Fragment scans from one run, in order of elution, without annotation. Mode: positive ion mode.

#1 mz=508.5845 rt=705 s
108.957 <14.2%> 129.985 <10.8%> 135.011 <8.3%> 226.958 <15.7%> 240.096 <7.9%> 255.097 <6.8%> 256.300 <13.6%> 296.340 <13.2%> 298.912 <6.8%> 315.914 <10.2%> 339.373 <10.0%> 345.146 <8.3%> 371.168 <8.9%> 373.160 <10.4%> 381.289 <7.4%> 469.343 <7.9%> 492.550 <16.8%> 505.568 <8.9%> 506.253 <14.2%> 506.400 <11.5%> 506.566 <7.9%> 508.584 <100.0%>.

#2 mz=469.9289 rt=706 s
128.950 <28.6%> 129.985 <100.0%> 132.124 <6.8%> 158.962 <64.6%> 163.077 <29.1%> 176.034 <25.7%> 199.987 <16.0%> 200.954 <22.8%> 209.075 <18.4%> 219.961 <20.4%> 220.901 <17.5%> 226.955 <25.2%> 259.115 <20.4%> 265.964 <19.9%> 287.105 <27.7%> 332.094 <25.7%> 337.217 <39.8%> 348.917 <24.3%> 380.431 <13.6%> 401.298 <22.3%> 454.173 <18.9%> 467.531 <22.8%>.

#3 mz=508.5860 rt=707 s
90.979 <17.7%> 158.962 <13.7%> 162.946 <8.9%> 200.955 <11.0%> 216.934 <9.9%> 226.218 <10.1%> 226.946 <9.3%> 227.072 <9.5%> 240.293 <11.2%> 243.938 <12.9%> 256.297 <8.6%> 265.974 <13.3%> 270.318 <9.3%> 298.929 <8.9%> 346.308 <8.4%> 350.044 <11.0%> 371.178 <19.8%> 379.294 <8.4%> 389.184 <12.2%> 408.893 <12.4%> 506.342 <10.1%> 508.586 <100.0%>.

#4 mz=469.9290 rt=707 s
129.987 <100.0%> 130.008 <32.0%> 130.974 <29.5%> 197.976 <20.0%> 200.949 <26.0%> 226.958 <21.5%> 235.046 <17.0%> 253.105 <26.5%> 254.068 <21.0%> 258.184 <27.5%> 264.169 <19.0%> 265.958 <26.0%> 301.142 <33.0%> 308.911 <29.5%> 420.855 <17.5%> 467.257 <18.0%> 468.092 <23.5%>.

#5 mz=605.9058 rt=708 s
129.989 <19.2%> 131.987 <18.2%> 158.970 <15.0%> 200.955 <61.7%> 226.954 <42.2%> 261.179 <22.0%> 265.966 <100.0%> 266.974 <16.3%> 268.962 <15.3%> 282.326 <20.1%> 296.354 <19.8%> 297.922 <17.6%> 298.926 <17.6%> 310.911 <19.5%> 333.954 <15.6%> 336.930 <49.5%> 337.272 <18.2%> 348.266 <17.9%> 377.359 <18.5%> 378.938 <22.0%> 479.314 <16.9%> 603.267 <16.6%>.

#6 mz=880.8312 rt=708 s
158.970 <49.5%> 200.951 <36.4%> 201.951 <28.3%> 217.103 <35.9%> 226.956 <100.0%> 265.964 <41.3%> 362.928 <28.3%> 363.934 <29.9%> 405.919 <31.5%> 469.933 <79.9%> 472.898 <41.3%> 557.177 <28.8%> 600.869 <33.7%> 605.875 <32.1%> 608.906 <41.8%> 610.931 <41.8%> 651.893 <30.4%> 676.889 <32.6%> 691.334 <29.9%> 691.790 <44.6%> 752.526 <28.3%> 798.387 <35.9%>.

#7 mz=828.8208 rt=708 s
158.965 <33.3%> 164.143 <58.2%> 226.953 <100.0%> 268.968 <35.0%> 336.936 <33.9%> 354.909 <33.9%> 362.926 <39.0%> 381.309 <37.3%> 403.035 <30.5%> 420.881 <39.6%> 420.906 <45.2%> 430.915 <50.8%> 446.894 <41.2%> 488.872 <78.0%> 540.896 <31.1%> 556.855 <29.4%> 608.881 <35.6%> 610.911 <28.8%> 619.523 <49.7%> 624.834 <33.9%> 692.846 <38.4%> 717.906 <30.5%>.

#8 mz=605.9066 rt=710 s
107.966 <20.1%> 129.991 <27.8%> 135.006 <11.8%> 158.964 <34.6%> 197.085 <14.5%> 200.954 <100.0%> 209.196 <12.8%> 226.953 <40.1%> 227.027 <12.8%> 230.924 <14.8%> 265.964 <48.9%> 268.944 <21.6%> 276.938 <14.3%> 282.321 <24.6%> 283.974 <12.3%> 336.933 <46.6%> 379.926 <13.3%> 534.870 <12.3%> 538.836 <13.3%> 590.798 <17.3%> 596.831 <11.8%> 603.320 <14.5%>.

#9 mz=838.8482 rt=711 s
123.046 <10.8%> 177.050 <9.4%> 226.954 <91.3%> 227.959 <11.9%> 228.960 <9.0%> 239.981 <8.4%> 294.942 <26.3%> 336.934 <8.2%> 361.277 <9.1%> 362.930 <50.9%> 363.937 <10.8%> 430.918 <100.0%> 431.037 <10.8%> 497.230 <8.1%> 498.909 <20.3%> 556.849 <10.2%> 566.885 <24.6%> 574.839 <8.7%> 672.754 <8.8%> 702.868 <8.5%> 713.524 <8.7%> 776.551 <9.6%>.

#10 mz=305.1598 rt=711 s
92.058 <38.3%> 129.990 <41.7%> 212.242 <100.0%> 214.803 <40.0%> 233.989 <60.0%> 288.148 <46.9%> 290.172 <41.7%> 305.159 <98.2%>.

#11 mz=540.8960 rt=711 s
90.977 <12.6%> 129.986 <12.1%> 135.003 <38.9%> 159.038 <12.6%> 197.975 <11.4%> 198.961 <8.2%> 200.954 <100.0%> 201.841 <9.8%> 201.959 <27.9%> 265.958 <11.4%> 270.979 <9.6%> 271.294 <11.0%> 337.177 <9.8%> 344.998 <12.1%> 398.890 <8.7%> 402.851 <12.8%> 472.805 <9.4%> 482.238 <10.5%> 503.391 <11.2%> 520.538 <11.0%> 520.579 <14.4%> 538.602 <17.2%>.

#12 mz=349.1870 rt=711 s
164.945 <24.5%> 166.092 <23.4%> 193.088 <24.5%> 228.042 <28.7%> 249.153 <26.3%> 264.266 <37.1%> 278.982 <31.7%> 283.005 <31.1%> 299.094 <10.8%> 349.183 <100.0%>.

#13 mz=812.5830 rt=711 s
135.106 <17.7%> 150.128 <100.0%> 151.130 <10.7%> 158.969 <10.1%> 184.078 <8.0%> 191.069 <7.6%> 200.949 <11.7%> 216.922 <15.6%> 226.952 <13.0%> 265.962 <15.6%> 284.927 <7.8%> 294.934 <8.3%> 325.117 <7.8%> 336.926 <15.9%> 337.948 <8.4%> 362.927 <9.9%> 401.950 <11.2%> 404.922 <10.2%> 405.068 <11.0%> 406.948 <10.1%> 510.309 <9.7%> 751.540 <12.2%>.

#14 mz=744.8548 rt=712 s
158.960 <30.8%> 226.952 <70.9%> 227.964 <31.4%> 242.922 <29.7%> 265.967 <28.5%> 270.001 <39.0%> 270.984 <37.8%> 294.943 <33.1%> 336.933 <76.8%> 362.930 <100.0%> 402.951 <58.7%> 404.917 <100.0%> 430.915 <51.2%> 431.916 <32.0%> 474.945 <97.1%> 537.920 <57.6%> 604.817 <32.6%> 608.889 <31.4%> 667.144 <31.4%> 677.848 <29.7%> 704.378 <29.1%> 743.350 <38.4%>.

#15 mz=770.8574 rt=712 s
150.129 <6.6%> 158.965 <8.8%> 173.079 <4.2%> 184.074 <6.5%> 197.116 <3.7%> 200.960 <3.7%> 226.954 <100.0%> 227.952 <6.5%> 288.050 <4.0%> 294.942 <14.2%> 317.189 <4.3%> 362.929 <34.3%> 364.927 <6.4%> 430.918 <28.5%> 431.915 <7.3%> 495.204 <5.0%> 498.907 <7.8%> 499.903 <4.5%> 578.331 <3.8%> 684.423 <3.8%> 744.506 <3.8%> 766.627 <7.2%>.

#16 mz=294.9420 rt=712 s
158.966 <100.0%> 160.351 <10.3%> 180.972 <27.6%>.

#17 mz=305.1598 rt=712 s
91.053 <28.5%> 125.081 <29.7%> 127.043 <12.7%> 129.985 <10.1%> 136.114 <23.4%> 186.092 <29.7%> 212.236 <100.0%> 213.239 <37.4%> 276.167 <20.9%> 277.154 <31.0%> 287.149 <26.0%> 305.159 <98.7%>.

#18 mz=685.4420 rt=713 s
129.983 <15.9%> 135.009 <18.7%> 158.966 <29.5%> 200.962 <14.9%> 226.953 <23.6%> 227.952 <14.1%> 259.923 <12.0%> 298.915 <12.6%> 336.934 <13.3%> 405.928 <11.8%> 414.952 <12.3%> 429.097 <13.3%> 434.908 <18.7%> 481.116 <11.5%> 481.203 <12.6%> 600.908 <12.8%> 615.495 <12.8%> 619.533 <100.0%> 620.540 <22.3%> 682.597 <13.6%> 683.684 <12.0%> 685.444 <58.2%>.

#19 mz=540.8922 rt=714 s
106.966 <18.4%> 107.972 <15.1%> 129.989 <34.4%> 135.002 <51.2%> 150.131 <23.9%> 158.962 <16.1%> 200.954 <100.0%> 221.958 <16.4%> 254.283 <20.0%> 254.970 <15.4%> 259.128 <20.0%> 265.958 <14.4%> 266.978 <24.9%> 270.979 <31.2%> 282.318 <28.5%> 284.121 <16.1%> 337.071 <14.4%> 407.261 <17.1%> 408.471 <14.8%> 482.540 <28.9%> 538.591 <26.6%> 539.335 <19.3%>.

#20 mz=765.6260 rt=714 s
136.010 <15.6%> 184.072 <17.1%> 226.954 <26.0%> 227.956 <17.1%> 242.932 <15.9%> 266.974 <18.1%> 292.962 <16.8%> 294.934 <17.1%> 311.923 <19.0%> 353.908 <19.7%> 354.912 <19.7%> 355.959 <18.4%> 362.939 <15.9%> 382.982 <17.8%> 431.916 <18.1%> 556.872 <16.2%> 563.864 <16.5%> 608.930 <15.9%> 619.827 <19.7%> 630.596 <18.4%> 630.801 <16.5%> 765.626 <100.0%>.

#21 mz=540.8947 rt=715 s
108.107 <17.5%> 130.000 <22.8%> 132.963 <17.9%> 135.005 <35.4%> 158.962 <20.9%> 159.970 <20.5%> 197.975 <24.6%> 200.955 <100.0%> 203.067 <16.8%> 216.929 <26.5%> 226.956 <39.6%> 242.927 <16.4%> 243.940 <20.5%> 266.991 <29.1%> 269.301 <20.5%> 270.289 <24.6%> 270.983 <29.1%> 282.313 <17.9%> 336.928 <17.9%> 422.809 <18.3%> 477.312 <20.5%> 539.298 <20.9%>.

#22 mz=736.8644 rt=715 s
117.089 <20.0%> 132.988 <19.3%> 135.004 <25.7%> 143.121 <24.9%> 179.103 <18.9%> 226.951 <100.0%> 294.951 <18.9%> 362.931 <32.8%> 372.384 <24.9%> 379.923 <21.5%> 394.885 <19.6%> 406.964 <21.1%> 425.276 <23.0%> 430.902 <32.4%> 430.931 <45.3%> 562.853 <20.8%> 566.887 <22.3%> 613.570 <19.3%> 634.863 <28.3%> 643.213 <20.8%> 649.903 <21.1%> 732.812 <21.5%>.

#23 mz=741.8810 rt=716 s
90.973 <19.3%> 136.114 <23.2%> 175.955 <23.2%> 183.087 <25.7%> 184.072 <19.3%> 197.970 <31.1%> 200.951 <65.4%> 201.960 <20.4%> 218.929 <21.4%> 226.954 <100.0%> 265.962 <53.2%> 266.971 <20.7%> 336.933 <82.9%> 352.906 <17.5%> 362.929 <19.6%> 381.330 <24.6%> 404.932 <17.5%> 406.903 <23.2%> 472.907 <33.9%> 488.878 <18.9%> 512.911 <17.9%> 651.873 <20.4%>.

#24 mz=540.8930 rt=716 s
90.973 <14.5%> 129.987 <19.9%> 132.991 <15.4%> 135.003 <36.7%> 158.964 <33.7%> 176.976 <14.2%> 200.954 <100.0%> 201.070 <15.4%> 201.960 <31.9%> 226.952 <24.4%> 259.913 <15.4%> 265.963 <14.8%> 271.048 <14.5%> 284.283 <21.1%> 291.156 <16.6%> 299.308 <17.2%> 300.317 <16.9%> 339.069 <21.4%> 407.132 <15.4%> 472.386 <15.1%> 538.607 <14.8%> 539.326 <15.4%>.

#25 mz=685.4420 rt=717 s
150.129 <24.5%> 158.969 <13.1%> 211.980 <13.1%> 216.937 <14.1%> 217.953 <17.2%> 226.954 <43.9%> 240.105 <14.4%> 270.975 <15.9%> 275.050 <16.7%> 289.142 <16.2%> 333.943 <14.6%> 336.928 <15.7%> 336.954 <14.4%> 355.134 <13.4%> 366.909 <15.4%> 368.905 <12.6%> 448.857 <13.4%> 619.529 <32.1%> 620.540 <25.2%> 645.359 <13.6%> 683.376 <13.6%> 685.448 <100.0%>.

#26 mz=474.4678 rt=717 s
135.003 <100.0%> 150.134 <4.2%> 172.117 <23.3%> 197.085 <27.0%> 200.951 <37.6%> 202.994 <32.8%> 226.952 <29.6%> 251.048 <24.3%> 270.976 <20.1%> 298.908 <28.6%> 317.065 <9.5%> 335.217 <19.0%> 415.228 <26.5%>.

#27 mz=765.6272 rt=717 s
134.021 <19.5%> 200.952 <18.1%> 216.924 <16.8%> 226.949 <49.7%> 227.958 <21.1%> 270.973 <24.5%> 272.985 <22.5%> 330.895 <19.1%> 355.892 <19.5%> 362.936 <39.6%> 382.299 <16.8%> 472.909 <18.1%> 473.914 <18.8%> 514.842 <17.4%> 524.181 <17.1%> 562.541 <26.2%> 583.891 <17.1%> 624.837 <16.8%> 628.394 <17.4%> 692.884 <18.5%> 763.606 <17.4%> 765.629 <100.0%>.

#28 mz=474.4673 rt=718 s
90.977 <42.5%> 123.037 <13.1%> 132.988 <31.4%> 135.003 <93.5%> 158.967 <38.6%> 165.047 <42.5%> 193.038 <27.4%> 200.954 <100.0%> 202.985 <28.1%> 237.052 <24.2%> 347.264 <32.0%> 370.880 <19.0%> 413.266 <26.8%> 471.339 <24.2%> 472.342 <19.6%> 472.373 <4.6%> 472.464 <7.2%> 474.473 <26.1%>.

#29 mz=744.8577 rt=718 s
121.100 <20.0%> 150.129 <21.7%> 158.968 <36.7%> 184.075 <37.3%> 195.001 <19.3%> 200.954 <61.7%> 226.952 <50.0%> 265.957 <43.7%> 270.979 <21.3%> 333.949 <19.7%> 336.927 <100.0%> 336.987 <24.7%> 338.980 <20.7%> 362.917 <23.0%> 401.958 <19.7%> 404.921 <74.0%> 430.922 <47.7%> 518.868 <22.7%> 570.870 <18.3%> 582.883 <18.3%> 605.563 <28.3%> 692.811 <22.0%>.

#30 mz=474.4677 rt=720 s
91.990 <25.9%> 135.003 <100.0%> 137.019 <38.1%> 158.966 <38.1%> 172.119 <19.7%> 200.956 <36.1%> 201.208 <36.1%> 213.152 <33.3%> 215.135 <20.4%> 221.078 <22.4%> 233.089 <8.8%> 234.187 <19.7%> 249.153 <30.6%> 268.890 <4.1%> 269.138 <32.0%> 270.999 <26.5%> 303.228 <42.2%> 310.112 <8.8%> 311.294 <9.5%> 318.932 <27.9%> 362.936 <30.6%> 427.306 <35.4%>.

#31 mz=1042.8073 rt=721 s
158.965 <40.1%> 159.046 <27.2%> 226.954 <69.3%> 227.956 <29.2%> 327.159 <29.7%> 354.882 <25.2%> 362.933 <39.1%> 391.917 <27.7%> 430.920 <62.4%> 498.907 <74.8%> 566.890 <100.0%> 567.900 <42.1%> 634.897 <46.5%> 673.879 <25.7%> 770.568 <29.2%> 770.858 <67.8%> 835.680 <25.2%> 838.831 <56.4%> 838.893 <25.7%> 840.843 <27.2%> 865.531 <25.7%> 904.211 <28.2%>.

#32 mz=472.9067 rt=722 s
116.049 <30.0%> 129.989 <35.3%> 130.997 <40.7%> 135.005 <61.3%> 158.966 <51.3%> 172.127 <34.0%> 200.952 <100.0%> 227.955 <27.3%> 230.927 <38.0%> 270.981 <48.7%> 286.030 <32.0%> 293.152 <38.0%> 335.206 <25.3%> 340.364 <40.7%> 352.184 <38.0%> 387.329 <25.3%> 398.878 <24.0%> 425.334 <35.3%> 445.141 <38.0%> 463.333 <24.0%> 470.342 <36.7%> 471.334 <31.3%>.

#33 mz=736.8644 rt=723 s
90.975 <25.5%> 107.966 <26.8%> 158.964 <25.0%> 197.966 <23.2%> 226.953 <100.0%> 227.951 <27.3%> 265.958 <24.5%> 270.226 <23.6%> 270.976 <25.9%> 326.910 <29.1%> 362.936 <31.8%> 381.300 <47.3%> 404.919 <45.0%> 430.921 <33.6%> 443.245 <30.4%> 446.932 <32.3%> 498.907 <24.1%> 533.219 <24.1%> 554.058 <24.1%> 602.319 <26.8%> 734.587 <31.8%> 734.677 <24.5%>.

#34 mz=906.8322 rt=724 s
129.999 <18.8%> 158.963 <16.2%> 200.954 <14.9%> 226.953 <59.7%> 227.957 <22.0%> 228.963 <14.1%> 242.919 <14.4%> 270.986 <15.4%> 294.940 <43.2%> 321.182 <14.4%> 362.933 <58.1%> 363.945 <16.0%> 430.917 <100.0%> 431.919 <18.1%> 432.928 <32.7%> 437.187 <24.9%> 498.902 <74.9%> 511.280 <16.7%> 566.902 <57.3%> 634.887 <38.5%> 649.502 <14.7%> 821.638 <14.4%>.

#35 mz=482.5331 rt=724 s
145.964 <10.2%> 158.968 <11.4%> 200.954 <13.4%> 208.894 <13.6%> 216.926 <11.4%> 219.097 <10.9%> 230.933 <13.4%> 232.982 <10.2%> 238.950 <11.4%> 240.262 <12.3%> 254.290 <10.2%> 255.288 <27.3%> 256.265 <11.4%> 258.269 <10.5%> 285.109 <10.5%> 326.130 <9.8%> 423.239 <10.2%> 424.288 <10.7%> 443.250 <13.4%> 451.762 <13.4%> 480.252 <10.0%> 482.533 <100.0%>.

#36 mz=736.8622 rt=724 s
150.131 <27.8%> 158.967 <27.3%> 200.951 <24.4%> 226.954 <100.0%> 268.952 <25.9%> 270.979 <26.8%> 338.157 <25.9%> 362.934 <45.4%> 378.884 <24.9%> 381.294 <24.9%> 395.883 <26.8%> 420.894 <29.8%> 430.912 <45.8%> 437.182 <27.3%> 474.959 <24.4%> 476.886 <24.4%> 505.183 <30.2%> 599.971 <26.3%> 640.842 <28.3%> 667.507 <37.1%> 671.618 <25.4%> 702.864 <28.8%>.

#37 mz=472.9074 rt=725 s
105.031 <52.3%> 129.988 <40.0%> 130.990 <83.1%> 132.970 <57.7%> 132.991 <100.0%> 135.006 <97.7%> 150.126 <38.5%> 158.970 <30.8%> 162.950 <53.1%> 200.957 <60.0%> 202.993 <41.5%> 230.933 <43.8%> 247.153 <50.8%> 252.134 <43.8%> 258.081 <35.4%> 339.160 <33.8%> 389.030 <33.1%> 417.217 <48.5%> 470.303 <34.6%> 471.275 <43.1%> 471.318 <32.3%> 471.330 <30.0%>.

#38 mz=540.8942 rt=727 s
129.986 <11.0%> 132.991 <29.3%> 133.989 <14.6%> 134.027 <18.1%> 135.003 <33.4%> 158.964 <11.7%> 200.953 <100.0%> 220.907 <11.2%> 226.954 <23.1%> 249.037 <17.2%> 251.174 <13.4%> 265.969 <13.1%> 269.079 <13.1%> 270.979 <10.3%> 297.139 <12.6%> 307.157 <12.2%> 336.932 <11.5%> 351.188 <11.2%> 392.142 <13.1%> 397.191 <13.1%> 538.499 <12.9%> 538.580 <10.0%>.

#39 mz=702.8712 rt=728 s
150.129 <4.0%> 158.965 <13.2%> 184.078 <10.6%> 221.117 <4.1%> 223.060 <3.9%> 226.954 <100.0%> 227.958 <9.9%> 242.925 <3.6%> 265.964 <3.6%> 294.940 <17.5%> 298.984 <4.6%> 307.157 <4.0%> 333.983 <4.3%> 362.928 <34.5%> 362.981 <3.6%> 364.936 <3.9%> 404.927 <4.3%> 430.915 <11.3%> 432.934 <5.5%> 504.848 <4.1%> 566.891 <5.5%> 658.812 <4.4%>.

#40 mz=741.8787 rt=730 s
184.082 <23.7%> 200.953 <70.3%> 226.954 <100.0%> 257.091 <20.9%> 265.957 <67.5%> 333.943 <20.9%> 336.930 <93.6%> 362.924 <35.4%> 370.876 <22.9%> 381.293 <37.7%> 382.304 <22.9%> 401.931 <46.6%> 404.918 <30.9%> 423.038 <22.5%> 496.232 <22.9%> 515.885 <21.3%> 540.912 <24.5%> 565.386 <22.9%> 605.581 <23.7%> 657.831 <21.3%> 694.813 <22.9%> 739.508 <22.5%>.

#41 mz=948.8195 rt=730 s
226.950 <100.0%> 265.964 <33.7%> 294.939 <54.1%> 362.943 <27.1%> 469.939 <26.0%> 487.172 <27.5%> 537.934 <27.1%> 609.893 <26.5%> 647.571 <26.0%> 675.891 <28.1%> 676.862 <27.5%> 677.868 <27.5%> 744.852 <34.7%> 809.893 <50.5%> 812.863 <39.8%> 836.762 <26.0%> 848.333 <29.1%> 854.349 <28.6%> 855.815 <26.0%> 873.777 <26.0%> 878.631 <26.0%> 883.925 <31.6%>.

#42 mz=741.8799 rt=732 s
226.955 <100.0%> 227.955 <17.8%> 234.897 <16.0%> 242.924 <28.2%> 265.964 <72.1%> 270.966 <29.8%> 294.941 <20.9%> 336.933 <29.8%> 362.935 <22.4%> 363.072 <19.0%> 363.194 <16.6%> 373.953 <16.3%> 379.915 <17.2%> 400.908 <16.9%> 401.938 <16.9%> 430.916 <25.5%> 472.901 <28.2%> 540.889 <28.2%> 556.830 <16.9%> 598.904 <19.0%> 683.514 <31.3%> 709.543 <18.1%>.

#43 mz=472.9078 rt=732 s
129.988 <42.3%> 132.991 <25.6%> 135.005 <50.2%> 136.005 <20.5%> 158.965 <19.1%> 161.017 <18.6%> 162.942 <27.9%> 174.951 <19.5%> 197.978 <27.9%> 200.030 <21.9%> 200.954 <100.0%> 226.955 <23.7%> 243.950 <20.5%> 267.114 <20.5%> 270.315 <19.5%> 311.153 <19.5%> 348.913 <20.0%> 359.079 <20.9%> 414.166 <18.1%> 422.813 <18.6%> 470.402 <19.1%> 471.331 <23.7%>.

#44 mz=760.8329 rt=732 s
129.990 <56.0%> 184.074 <46.9%> 200.955 <39.2%> 216.926 <68.6%> 218.922 <53.1%> 223.092 <40.6%> 226.954 <100.0%> 227.955 <35.7%> 232.897 <37.1%> 268.932 <42.0%> 270.983 <64.4%> 310.210 <41.3%> 337.031 <42.7%> 352.900 <36.4%> 353.115 <53.9%> 362.926 <37.8%> 364.933 <42.0%> 420.888 <44.8%> 488.904 <36.4%> 537.428 <42.0%> 596.948 <39.9%> 752.794 <36.4%>.

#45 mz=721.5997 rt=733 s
135.004 <28.2%> 158.965 <75.4%> 197.966 <27.7%> 226.954 <57.4%> 243.939 <31.3%> 255.943 <27.7%> 323.079 <35.9%> 336.925 <53.9%> 362.917 <26.7%> 378.907 <30.2%> 379.916 <26.7%> 380.916 <38.5%> 431.922 <29.7%> 446.907 <35.9%> 447.907 <93.8%> 498.895 <46.1%> 566.894 <30.8%> 608.783 <26.7%> 608.876 <28.7%> 686.461 <29.7%> 719.820 <28.2%> 721.599 <100.0%>.

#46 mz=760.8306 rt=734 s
135.004 <28.2%> 200.951 <34.9%> 216.930 <31.6%> 226.954 <100.0%> 265.967 <30.2%> 270.981 <42.6%> 281.949 <27.8%> 284.915 <24.9%> 294.941 <46.4%> 339.291 <34.0%> 354.894 <35.9%> 362.934 <58.8%> 379.919 <30.6%> 395.899 <30.2%> 420.897 <48.8%> 422.940 <31.1%> 430.912 <45.9%> 489.406 <43.5%> 540.902 <26.8%> 608.862 <29.2%> 729.223 <25.8%> 733.841 <26.8%>.

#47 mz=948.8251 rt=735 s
129.987 <14.8%> 158.960 <16.8%> 218.918 <17.4%> 226.954 <100.0%> 265.974 <16.2%> 294.946 <18.8%> 338.908 <15.7%> 362.934 <24.6%> 404.917 <26.0%> 430.913 <26.0%> 469.933 <19.0%> 472.901 <16.2%> 474.957 <35.0%> 488.876 <16.2%> 608.884 <29.7%> 610.948 <19.3%> 676.874 <16.5%> 703.855 <15.4%> 741.891 <15.7%> 742.588 <16.0%> 813.734 <15.1%> 823.271 <17.9%>.

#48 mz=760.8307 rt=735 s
158.978 <24.6%> 184.083 <19.0%> 200.951 <55.7%> 216.926 <28.7%> 226.952 <100.0%> 270.980 <26.3%> 281.942 <18.3%> 326.900 <18.3%> 352.898 <27.3%> 362.935 <23.9%> 380.955 <18.7%> 401.263 <26.6%> 420.897 <29.8%> 422.885 <18.7%> 430.916 <21.1%> 430.946 <21.4%> 472.908 <22.1%> 490.869 <22.1%> 509.423 <20.8%> 551.311 <21.1%> 708.806 <18.3%> 757.799 <18.7%>.

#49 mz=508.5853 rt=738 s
135.002 <7.6%> 158.964 <10.6%> 159.973 <9.4%> 200.951 <10.2%> 218.919 <10.1%> 226.955 <10.4%> 230.933 <16.5%> 250.934 <9.2%> 252.966 <7.1%> 256.294 <7.1%> 299.146 <8.7%> 313.891 <10.1%> 378.903 <6.6%> 383.886 <9.4%> 391.315 <9.2%> 423.202 <8.3%> 441.295 <8.2%> 464.546 <8.7%> 476.873 <9.5%> 489.481 <6.9%> 506.239 <8.2%> 508.587 <100.0%>.

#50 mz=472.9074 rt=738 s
107.970 <17.1%> 129.991 <16.5%> 132.986 <13.9%> 135.005 <100.0%> 136.007 <17.4%> 158.963 <17.1%> 159.978 <18.1%> 173.118 <18.4%> 175.955 <15.5%> 200.950 <20.6%> 219.100 <16.8%> 222.905 <12.3%> 223.080 <25.2%> 226.948 <18.4%> 233.079 <13.2%> 270.969 <17.7%> 312.876 <14.8%> 313.129 <12.9%> 389.305 <13.2%> 470.463 <14.5%> 471.266 <11.3%> 471.336 <19.4%>.

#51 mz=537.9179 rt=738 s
106.951 <29.4%> 129.989 <30.5%> 130.992 <41.2%> 158.966 <55.4%> 159.963 <32.2%> 178.996 <25.4%> 197.978 <64.4%> 198.947 <37.8%> 200.955 <100.0%> 226.953 <71.7%> 230.929 <31.6%> 243.994 <28.8%> 265.966 <40.1%> 280.197 <28.2%> 282.286 <27.7%> 291.200 <36.7%> 327.148 <24.9%> 336.925 <36.2%> 354.879 <31.1%> 420.869 <30.5%> 451.521 <25.4%> 535.340 <31.6%>.

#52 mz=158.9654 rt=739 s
58.942 <24.2%> 105.056 <33.3%> 143.071 <38.2%> 145.076 <66.7%> 146.085 <100.0%> 146.135 <5.5%> 157.092 <19.4%>.

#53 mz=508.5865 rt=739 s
106.949 <5.3%> 158.963 <8.9%> 230.935 <6.0%> 234.059 <4.5%> 242.929 <4.6%> 244.890 <5.7%> 252.915 <7.4%> 270.318 <4.5%> 273.182 <4.9%> 277.183 <6.2%> 298.929 <5.1%> 302.982 <5.9%> 365.119 <6.2%> 366.120 <4.2%> 419.179 <5.0%> 430.290 <4.8%> 464.525 <5.3%> 466.487 <3.8%> 492.546 <4.4%> 506.432 <5.4%> 506.575 <4.1%> 508.583 <100.0%>.

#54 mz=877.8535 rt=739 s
135.004 <25.2%> 158.969 <33.3%> 217.112 <26.1%> 226.952 <100.0%> 261.913 <25.2%> 267.091 <24.4%> 329.261 <23.1%> 336.930 <32.9%> 362.929 <24.8%> 362.970 <25.6%> 401.943 <26.9%> 404.918 <33.8%> 430.915 <56.8%> 469.932 <49.6%> 472.907 <23.5%> 491.910 <27.8%> 498.918 <22.6%> 537.919 <22.6%> 540.898 <40.6%> 559.887 <26.1%> 700.490 <22.6%> 756.829 <22.6%>.

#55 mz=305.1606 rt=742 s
91.058 <32.3%> 174.133 <40.6%> 212.243 <100.0%> 213.246 <37.6%> 221.114 <32.3%> 235.117 <40.6%> 261.150 <18.8%> 273.139 <48.1%> 274.120 <23.3%> 275.149 <21.8%> 284.041 <30.8%> 303.163 <30.8%> 305.158 <87.2%>.

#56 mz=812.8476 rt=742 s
150.129 <100.0%> 151.130 <16.6%> 200.953 <12.6%> 226.954 <25.1%> 265.964 <14.6%> 336.925 <16.3%> 362.932 <15.0%> 381.305 <12.0%> 404.930 <21.6%> 406.952 <13.3%> 430.916 <15.5%> 469.922 <16.1%> 472.903 <31.1%> 511.919 <14.1%> 537.916 <13.9%> 540.900 <16.1%> 542.936 <16.1%> 542.952 <20.9%> 605.904 <13.7%> 610.923 <13.1%> 676.879 <13.3%> 810.601 <18.5%>.

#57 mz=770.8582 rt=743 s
108.082 <4.6%> 120.969 <4.6%> 139.114 <4.6%> 150.128 <7.6%> 158.965 <22.9%> 226.954 <100.0%> 227.964 <5.4%> 228.958 <9.1%> 240.975 <4.5%> 242.929 <4.6%> 248.940 <5.4%> 294.943 <22.5%> 295.943 <5.3%> 325.071 <4.6%> 337.096 <4.4%> 362.930 <44.0%> 430.919 <41.3%> 434.913 <5.3%> 490.873 <5.7%> 635.067 <5.4%> 692.837 <4.7%> 709.516 <4.9%>.

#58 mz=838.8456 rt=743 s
146.985 <9.6%> 158.965 <22.9%> 197.980 <11.1%> 200.957 <10.1%> 216.926 <9.2%> 226.955 <93.5%> 266.958 <10.3%> 362.929 <97.3%> 372.968 <10.8%> 430.756 <9.9%> 430.916 <100.0%> 431.923 <24.7%> 432.935 <17.0%> 437.187 <18.2%> 474.946 <9.4%> 498.909 <18.2%> 556.849 <10.1%> 566.901 <18.0%> 567.899 <11.3%> 655.878 <13.3%> 702.870 <9.6%> 769.592 <11.4%>.

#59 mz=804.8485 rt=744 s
158.973 <28.3%> 226.954 <100.0%> 242.932 <42.4%> 294.934 <34.8%> 309.026 <27.2%> 362.927 <84.8%> 430.919 <75.0%> 531.869 <28.8%> 537.926 <26.1%> 598.873 <26.6%> 604.479 <27.7%> 629.182 <33.2%> 634.841 <34.2%> 643.788 <37.5%> 670.268 <27.2%> 670.628 <29.9%> 702.852 <29.9%> 711.808 <25.5%> 738.826 <25.5%> 739.356 <32.1%> 741.880 <26.6%> 749.826 <28.8%>.

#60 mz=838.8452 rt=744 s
135.004 <12.1%> 158.964 <6.2%> 175.963 <5.9%> 200.950 <5.7%> 226.953 <51.8%> 228.960 <6.6%> 265.970 <5.7%> 270.979 <6.0%> 289.145 <5.7%> 362.930 <55.8%> 363.941 <9.1%> 364.922 <5.9%> 430.918 <100.0%> 431.923 <18.6%> 432.921 <6.3%> 437.177 <7.3%> 498.908 <32.5%> 503.891 <7.0%> 566.893 <10.3%> 625.852 <6.0%> 702.861 <6.9%> 836.652 <6.8%>.

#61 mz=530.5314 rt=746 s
129.990 <22.9%> 135.004 <18.1%> 137.973 <15.4%> 140.149 <17.7%> 158.964 <34.1%> 162.942 <15.4%> 174.946 <18.1%> 189.019 <15.4%> 216.926 <23.5%> 217.926 <19.5%> 226.955 <70.3%> 227.952 <18.4%> 227.973 <15.4%> 272.173 <16.7%> 280.907 <16.4%> 294.169 <20.5%> 311.048 <16.4%> 321.996 <17.7%> 329.232 <18.8%> 343.230 <15.7%> 362.928 <18.1%> 530.532 <100.0%>.

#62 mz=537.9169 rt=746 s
121.102 <12.0%> 123.049 <16.3%> 128.950 <16.6%> 129.988 <53.6%> 130.010 <13.3%> 130.990 <13.5%> 132.989 <17.3%> 158.967 <16.6%> 197.975 <15.6%> 198.953 <14.3%> 200.955 <100.0%> 226.953 <14.8%> 230.924 <15.1%> 262.951 <12.5%> 263.164 <15.1%> 265.967 <13.0%> 282.282 <26.0%> 298.307 <13.5%> 327.123 <12.8%> 330.269 <12.5%> 361.141 <18.4%> 381.142 <14.3%>.

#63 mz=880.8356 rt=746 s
150.132 <24.8%> 158.964 <32.2%> 226.954 <100.0%> 270.979 <40.0%> 352.898 <30.0%> 362.934 <41.3%> 401.949 <25.7%> 430.920 <35.2%> 469.924 <37.4%> 472.913 <25.7%> 473.923 <30.4%> 485.921 <30.0%> 540.883 <27.8%> 605.899 <46.1%> 608.876 <37.4%> 676.879 <47.4%> 693.822 <25.2%> 698.517 <33.9%> 741.533 <32.6%> 744.888 <41.3%> 746.870 <26.1%> 834.771 <25.2%>.

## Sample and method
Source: Homo sapiens
Mass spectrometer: maXis
Clinical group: cystic fibrosis
Method: Bruker maXis qTOF, positive mode, LC-MS/MS
Extract: ethyl acetate then methanol
Material: sputum
Data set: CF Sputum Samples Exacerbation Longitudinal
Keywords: cystic fibrosis, sputum
Repository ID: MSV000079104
